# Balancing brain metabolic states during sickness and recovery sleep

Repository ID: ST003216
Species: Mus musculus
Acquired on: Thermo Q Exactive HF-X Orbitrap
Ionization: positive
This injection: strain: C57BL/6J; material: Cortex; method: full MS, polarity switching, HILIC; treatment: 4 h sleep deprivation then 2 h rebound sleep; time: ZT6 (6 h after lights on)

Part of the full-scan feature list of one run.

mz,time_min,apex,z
74.567,1.54,6.3e5,-
81.329,1.54,4.1e5,-
731.606,1.56,4.3e6,-
300.290,1.56,3.5e6,1
331.284,1.56,3.4e6,-
250.180,1.56,3.3e6,1
296.258,1.56,3.2e6,-
565.566,1.56,3.0e6,1
133.065,1.56,2.8e6,-
348.310,1.56,2.7e6,-
511.519,1.56,1.7e6,-
260.186,1.56,1.7e6,-
170.117,1.56,1.6e6,-
72.043,1.56,1.6e6,-
282.906,1.56,1.4e6,-
129.055,1.56,1.4e6,-
141.895,1.56,1.2e6,-
734.605,1.56,1.2e6,-
111.044,1.56,1.1e6,-
176.055,1.56,1.1e6,-
740.522,1.56,8.7e5,-
613.551,1.56,8.6e5,-
416.283,1.56,8.2e5,-
190.146,1.56,7.7e5,-
460.269,1.56,7.5e5,-
169.122,1.56,5.9e5,-
137.132,1.56,5.8e5,-
215.164,1.56,5.6e5,-
226.180,1.58,4.6e6,1
244.191,1.58,3.2e6,-
441.208,1.58,2.5e6,1
243.183,1.58,2.3e6,2
730.593,1.58,2.1e6,-
432.222,1.58,2.0e6,-
285.307,1.58,2.0e6,-
284.312,1.58,1.8e6,-
265.252,1.58,1.7e6,-
285.694,1.58,1.6e6,-
242.211,1.58,1.6e6,-
298.310,1.58,1.6e6,-
316.284,1.58,1.5e6,-
415.275,1.58,1.5e6,-
123.117,1.58,1.2e6,-
276.232,1.58,1.2e6,-
375.310,1.58,1.2e6,-
313.329,1.58,1.0e6,-
119.075,1.58,1.0e6,-
212.201,1.58,1.0e6,-
93.070,1.58,8.9e5,-
142.123,1.58,8.5e5,-
97.065,1.58,7.3e5,-
151.112,1.58,6.6e5,-
530.324,1.58,5.0e5,-
268.190,1.59,6.0e6,-
200.201,1.59,3.5e6,-
230.211,1.59,3.4e6,1
228.232,1.59,3.0e6,-
198.185,1.59,2.0e6,-
287.304,1.59,1.7e6,-
458.234,1.59,1.6e6,-
285.261,1.59,1.6e6,-
415.146,1.59,1.5e6,-
242.248,1.59,1.3e6,-
703.574,1.59,1.2e6,-
211.169,1.59,1.0e6,-
256.297,1.59,1.0e6,-
314.268,1.59,1.0e6,-
214.216,1.59,9.7e5,-
316.212,1.59,8.0e5,-
234.162,1.59,7.5e5,-
483.488,1.59,7.4e5,-
188.164,1.61,5.2e6,-
214.180,1.61,2.3e6,-
732.609,1.61,2.0e6,1
221.117,1.61,1.1e6,-
81.070,1.61,1.1e6,-
256.255,1.61,1.0e6,-
294.243,1.61,9.3e5,-
484.230,1.61,6.9e5,-
750.542,1.61,5.9e5,-
127.075,1.61,5.1e5,-
257.057,1.61,4.7e5,-
313.273,1.63,3.8e6,1
464.313,1.63,3.5e6,1
95.085,1.63,2.7e6,-
482.323,1.63,1.9e6,-
258.270,1.63,1.8e6,-
280.264,1.63,1.5e6,-
284.327,1.63,1.3e6,-
95.049,1.63,8.9e5,-
115.075,1.63,8.9e5,-
286.310,1.63,6.6e5,-
139.112,1.63,5.5e5,-
72.044,1.63,5.3e5,-
99.044,1.63,5.1e5,-
729.590,1.65,4.1e6,-
200.164,1.65,1.9e6,-
292.175,1.65,1.1e6,-
212.164,1.65,9.7e5,-
133.101,1.65,9.6e5,-
